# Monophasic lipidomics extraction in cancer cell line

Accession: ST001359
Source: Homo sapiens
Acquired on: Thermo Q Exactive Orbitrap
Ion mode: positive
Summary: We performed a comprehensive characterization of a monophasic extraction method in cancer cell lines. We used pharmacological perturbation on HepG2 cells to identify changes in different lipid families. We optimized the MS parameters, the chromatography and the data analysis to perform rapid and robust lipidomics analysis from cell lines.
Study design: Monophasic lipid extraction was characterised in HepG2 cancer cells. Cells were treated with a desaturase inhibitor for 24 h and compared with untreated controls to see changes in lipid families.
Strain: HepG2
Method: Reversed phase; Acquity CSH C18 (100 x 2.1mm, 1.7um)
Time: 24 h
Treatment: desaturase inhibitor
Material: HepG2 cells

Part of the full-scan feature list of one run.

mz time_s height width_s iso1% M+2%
247.2419 886 2.4e5 4 - -
689.5626 886 2.2e5 4 71 -
673.5897 887 2.5e6 5 56 13
642.6190 887 1.5e6 4 41 -
885.7316 887 8.9e5 9 66 25
890.8906 887 6.8e5 8 59 -
299.2732 887 2.7e5 3 - -
694.6500 887 2.5e6 5 52 15
1032.8958 887 1.8e6 7 68 31
269.0994 887 5.7e5 15 - -
993.9354 887 3.4e5 3 91 -
860.8081 887 3.0e5 6 42 -
625.5927 887 2.3e5 3 - -
1121.9994 887 2.2e5 8 - -
959.8031 888 1.5e6 10 62 22
1024.9260 888 1.1e6 6 69 -
985.8188 888 9.1e5 8 72 24
1050.9421 888 5.6e5 6 73 35
1011.8338 888 5.6e5 6 81 -
699.6058 888 4.2e5 3 - -
1076.9596 888 4.1e5 5 77 23
281.1651 888 2.8e5 12 - -
933.7881 889 5.3e6 4 66 -
972.8952 889 4.4e6 4 69 -
998.9110 889 3.6e6 4 69 -
1012.9259 889 1.5e6 5 69 -
949.7637 889 6.4e5 5 61 -
947.8068 889 5.4e5 6 78 33
1053.7471 889 3.5e5 4 68 -
1038.9435 889 3.4e5 5 86 -
1015.7325 889 3.2e5 6 79 -
984.8964 889 2.7e5 4 84 -
1064.9603 889 2.2e5 7 - -
857.7573 890 1.3e6 6 55 -
720.6655 890 9.4e5 5 62 17
301.1411 890 6.6e5 5 17 -
382.8659 890 4.5e5 4 - -
262.9069 890 3.8e5 4 - -
366.2642 891 2.2e6 6 24 -
888.8762 891 1.7e6 5 64 -
478.3894 891 1.7e6 6 33 -
968.8629 891 1.4e6 6 77 45
914.8897 891 1.4e6 6 69 -
380.2795 891 6.4e5 5 - -
492.4049 891 6.3e5 7 29 -
1001.9935 891 6.2e5 4 66 49
989.9922 891 4.3e5 4 92 -
1016.0094 891 3.6e5 4 67 -
903.8954 891 2.2e5 4 - -
951.7782 892 1.1e6 5 77 -
746.6829 892 9.5e5 5 62 -
1055.7633 892 7.5e5 3 - -
994.8828 892 4.7e5 12 - -
1149.7089 892 3.3e5 3 - -
1014.9430 893 4.3e6 4 83 23
383.3671 893 2.4e6 5 39 -
1029.7443 893 1.5e6 12 66 -
971.8747 893 7.5e5 9 - -
925.7614 894 3.4e6 9 69 33
631.5649 894 1.2e6 6 54 -
904.1361 894 7.9e5 7 77 -
605.4902 894 5.8e5 4 - -
861.7949 895 9.7e5 5 84 75
879.1345 895 7.7e5 6 - -
760.5834 895 4.0e5 13 - -
577.5194 895 4.9e6 5 43 -
945.8574 895 4.0e6 5 - -
887.8049 895 1.6e6 4 72 35
905.5495 895 1.3e6 6 51 -
879.5062 895 1.2e6 6 66 -
551.5032 895 6.3e5 6 23 -
878.1557 895 5.0e5 6 - -
913.8260 895 4.0e5 5 - -
934.8806 896 4.9e6 3 - -
579.5353 896 4.6e6 4 51 10
921.8651 896 3.7e6 12 - -
603.5355 896 2.6e6 4 57 -
878.1178 896 1.2e6 4 - -
300.1446 896 7.8e5 4 - -
906.5357 896 7.0e5 3 - -
995.8786 896 5.1e5 8 - -
917.9056 896 4.3e5 12 - -
992.9288 896 3.8e5 5 - -
922.8790 897 3.6e6 5 63 17
899.7452 897 3.1e6 7 55 21
772.6987 897 6.8e5 5 52 -
857.8294 897 2.9e5 4 - -
1040.9565 897 4.8e5 7 79 -
952.7832 898 4.1e5 6 - -
1031.7506 898 3.5e5 3 - -
371.3582 898 2.5e5 3 - -
860.8093 898 2.4e5 3 - -
1020.8960 898 2.4e5 2 - -
798.7126 898 3.5e6 4 61 19
1003.7302 898 1.2e6 7 56 18
1026.9424 898 1.1e6 7 83 -
916.9029 898 5.9e5 13 - -
1055.7641 898 3.7e5 5 63 -
338.3425 898 3.4e5 175 - -
834.7941 898 2.5e5 2 - -
931.9296 898 2.4e5 3 - -
1004.0082 899 3.3e5 6 78 -
438.3797 899 3.0e5 37 - -
751.5639 899 2.9e5 178 35 -
479.3939 899 7.3e5 178 - -
1032.8928 899 3.4e5 5 89 -
1123.6903 899 3.3e5 5 58 -
1052.9588 899 2.9e5 10 - -
961.8195 900 1.0e6 7 60 -
890.8905 900 3.2e5 5 53 -
593.5507 900 2.8e5 4 32 -
902.8895 900 2.8e5 5 69 -
977.7908 900 2.3e5 5 - -
1150.7115 900 2.3e5 3 - -
936.8935 901 1.6e6 10 61 19
764.5763 901 4.1e5 186 - -
824.7292 901 2.9e5 5 63 -
1018.0248 901 2.6e5 4 63 -
397.3829 901 2.4e5 4 32 -
1008.8954 902 2.2e6 8 69 27
871.7742 902 1.1e6 5 65 25
411.3987 902 3.8e5 5 - -
862.8242 903 9.5e5 4 64 13
1060.9268 903 2.4e5 10 100 -
923.8042 903 4.6e6 6 70 24
836.8079 903 1.2e6 5 60 16
949.8210 903 1.0e6 7 68 26
939.7782 903 8.5e5 5 65 24
1017.7468 903 5.3e5 8 59 22
1043.7629 903 4.9e5 5 65 22
850.7456 903 2.3e5 4 57 -
897.7892 904 4.9e6 7 63 21
1034.9115 904 1.1e6 8 84 34
913.7630 904 7.8e5 7 61 24
841.7640 904 2.8e5 4 64 -
987.8356 905 3.7e5 9 68 -
1013.8502 905 2.4e5 8 69 27
970.8803 906 1.1e6 10 74 -
997.8981 906 2.4e5 9 - -
382.8660 907 1.0e6 10 - -
262.9071 907 8.1e5 9 - -
600.8026 907 4.0e5 7 - -
502.8253 907 3.2e5 8 - -
622.7844 907 2.3e5 7 - -
424.3643 907 2.5e5 189 - -
474.8261 907 2.2e5 8 - -
996.8959 908 3.0e5 11 - -
1004.0100 908 3.0e5 4 78 -
480.8435 908 2.4e5 8 - -
360.8842 908 2.3e5 8 - -
696.6666 908 2.6e6 3 54 15
722.6820 908 7.2e5 3 55 16
916.9074 908 6.6e5 3 67 -
701.6220 908 5.3e5 4 49 -
1047.9841 908 5.0e5 4 91 30
315.2315 909 2.3e5 25 - -
670.6506 910 1.1e6 4 52 13
386.3784 910 7.5e5 4 29 -
269.1002 910 5.2e5 181 - -
1021.9640 910 3.2e5 3 68 -
675.6061 910 2.7e5 3 58 -
963.8347 910 3.7e6 5 65 21
1028.9581 910 3.2e6 5 73 29
1042.9738 910 1.3e6 5 72 30
979.8076 910 4.2e5 7 76 38
1054.9724 910 3.7e5 9 - -
1083.7923 910 3.1e5 5 75 36
753.6519 910 2.2e5 3 66 -
820.7403 910 2.2e5 24 - -
1016.9578 911 4.6e6 5 70 26
748.6969 911 1.9e6 4 63 17
1177.7388 911 3.3e5 5 63 27
990.8569 911 2.9e5 9 46 -
984.8949 912 5.7e6 6 76 32
953.7932 912 1.5e6 6 66 31
1057.7781 912 1.0e6 5 75 28
633.5824 912 3.8e5 4 44 -
605.5511 912 8.4e5 5 40 -
948.8948 913 2.6e6 5 65 -
927.7780 913 2.0e6 5 62 24
950.9080 913 1.7e6 4 52 22
1031.7621 913 1.3e6 5 61 22
962.9125 913 1.1e6 3 - -
885.7895 913 1.1e6 4 68 21
750.5604 913 5.8e5 187 - -
774.7123 913 5.0e5 4 66 19
607.5669 913 4.0e5 4 41 -
1151.7230 913 3.8e5 4 73 26
579.5351 913 3.1e5 4 46 -
1055.9762 913 3.0e5 8 - -
889.8214 913 2.6e5 3 - -
526.4327 913 2.2e5 198 35 -
1010.9111 913 9.7e5 6 75 31
965.9296 913 4.8e5 4 34 -
1129.7376 913 2.5e5 4 99 26
800.7286 914 6.7e5 4 72 22
989.8528 916 4.5e5 9 - -
1026.8997 916 2.2e5 4 85 -
920.8667 917 2.8e6 9 65 24
826.7456 917 5.6e5 4 69 20
